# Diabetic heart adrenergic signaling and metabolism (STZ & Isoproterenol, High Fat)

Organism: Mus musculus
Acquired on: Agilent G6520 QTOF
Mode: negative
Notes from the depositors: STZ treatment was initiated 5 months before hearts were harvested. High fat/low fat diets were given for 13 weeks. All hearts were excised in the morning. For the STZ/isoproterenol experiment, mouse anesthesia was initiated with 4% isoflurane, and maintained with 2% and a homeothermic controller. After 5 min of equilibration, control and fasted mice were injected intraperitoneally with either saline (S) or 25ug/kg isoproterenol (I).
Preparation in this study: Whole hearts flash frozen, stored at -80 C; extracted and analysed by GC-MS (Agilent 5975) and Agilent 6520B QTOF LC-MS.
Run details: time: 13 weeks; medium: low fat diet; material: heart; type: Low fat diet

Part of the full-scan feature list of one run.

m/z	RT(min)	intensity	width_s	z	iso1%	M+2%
896.560	9.82	1.3e3	59	-	-	-
231.969	9.82	1.0e3	15	-	-	-
406.138	9.82	8.7e2	37	-	-	-
628.152	9.82	8.1e2	6	-	-	-
286.877	9.83	3.0e3	21	-	-	-
156.946	9.83	1.2e3	29	-	-	-
289.920	9.83	1.2e3	18	-	-	-
540.120	9.83	1.1e3	23	-	-	-
133.042	9.83	1.0e3	24	-	-	-
974.574	9.83	9.9e2	47	-	-	-
229.960	9.83	9.8e2	23	-	-	-
383.100	9.83	9.6e2	9	-	-	-
285.085	9.83	9.0e2	37	-	-	-
329.913	9.83	8.9e2	10	-	-	-
240.870	9.85	2.0e3	27	-	-	-
410.804	9.85	1.5e3	23	-	-	-
458.807	9.85	1.1e3	15	-	-	-
247.031	9.85	1.0e3	26	-	-	-
138.934	9.85	8.9e2	37	-	-	-
405.831	9.85	8.5e2	27	-	-	-
306.839	9.87	1.8e3	23	-	-	-
208.011	9.87	9.5e2	9	-	-	-
238.873	9.88	2.6e3	30	-	-	-
161.984	9.88	1.8e3	25	-	-	-
344.835	9.88	1.5e3	21	-	-	-
347.874	9.88	1.4e3	25	-	-	-
182.913	9.88	1.4e3	29	-	-	-
833.506	9.88	8.2e2	13	-	-	-
412.795	9.88	8.1e2	9	-	-	-
269.954	9.90	1.1e3	8	-	-	-
298.826	9.90	9.7e2	25	-	-	-
402.792	9.90	8.1e2	10	-	-	-
153.018	9.92	3.3e3	20	-	-	-
304.842	9.92	2.4e3	24	-	-	-
165.999	9.92	9.3e2	16	-	-	-
258.978	9.92	9.2e2	17	-	-	-
235.019	9.92	8.4e2	9	-	-	-
346.834	9.92	8.1e2	11	-	-	-
116.960	9.93	3.3e3	50	-	-	-
405.136	9.93	1.6e3	14	-	-	-
74.019	9.93	1.2e3	25	-	-	-
385.865	9.93	9.0e2	22	-	-	-
176.034	9.95	4.2e3	27	-	-	-
844.517	9.95	1.1e3	28	-	-	-
832.496	9.97	1.6e3	16	1	68	-
233.989	9.97	1.1e3	7	-	-	-
362.800	9.97	1.1e3	24	-	-	-
422.758	9.97	8.3e2	19	-	-	-
301.045	9.97	8.0e2	19	-	-	-
198.881	9.98	3.5e3	32	-	-	-
260.832	9.98	1.0e3	25	-	-	-
296.826	9.98	8.8e2	6	-	-	-
210.975	9.98	8.1e2	20	-	-	-
258.835	10.00	3.3e3	24	-	-	-
200.878	10.00	2.6e3	30	-	-	-
269.961	10.00	8.3e2	13	-	-	-
316.791	10.02	1.2e3	21	-	-	-
248.959	10.02	1.1e3	59	-	-	-
314.797	10.02	1.0e3	22	-	-	-
325.092	10.03	3.2e3	29	-	-	-
775.512	10.03	8.5e2	44	-	-	-
256.838	10.05	3.9e3	26	-	-	-
188.993	10.05	3.2e3	26	-	-	-
190.991	10.05	9.7e2	24	-	-	-
821.455	10.05	9.1e2	7	-	-	-
282.240	10.06	1.1e3	14	-	-	-
799.521	10.06	1.0e3	36	-	-	-
152.928	10.06	8.8e2	20	-	-	-
114.013	10.08	2.8e3	25	-	-	-
519.090	10.08	9.8e2	37	-	-	-
132.040	10.08	8.4e2	19	-	-	-
635.184	10.10	1.3e3	82	-	-	-
355.827	10.10	1.2e3	30	-	-	-
113.028	10.13	3.4e3	20	-	-	-
991.920	10.13	9.4e2	47	-	-	-
269.967	10.15	8.8e2	16	-	-	-
357.824	10.16	1.8e3	26	-	-	-
248.825	10.16	1.5e3	22	-	-	-
325.017	10.16	1.1e3	13	-	-	-
252.820	10.16	9.0e2	12	-	-	-
415.781	10.16	8.9e2	18	-	-	-
181.998	10.18	1.9e3	15	-	-	-
761.506	10.18	1.8e3	31	-	-	-
250.822	10.18	1.8e3	26	-	-	-
806.473	10.18	1.1e3	27	-	-	-
847.479	10.18	1.1e3	18	-	-	-
249.026	10.18	1.1e3	20	-	-	-
319.126	10.18	1.0e3	11	-	-	-
359.820	10.18	9.0e2	23	-	-	-
214.027	10.20	2.2e3	7	-	-	-
558.575	10.20	8.2e2	6	-	-	-
110.065	10.21	1.7e3	31	-	-	-
235.027	10.23	3.9e3	14	-	-	-
421.208	10.23	2.3e3	34	1	32	-
443.113	10.23	2.1e3	31	-	-	-
656.552	10.23	1.3e3	35	-	-	-
132.911	10.23	1.2e3	34	-	-	-
848.467	10.23	1.1e3	18	-	-	-
700.459	10.23	8.9e2	21	-	-	-
792.519	10.23	8.8e2	22	-	-	-
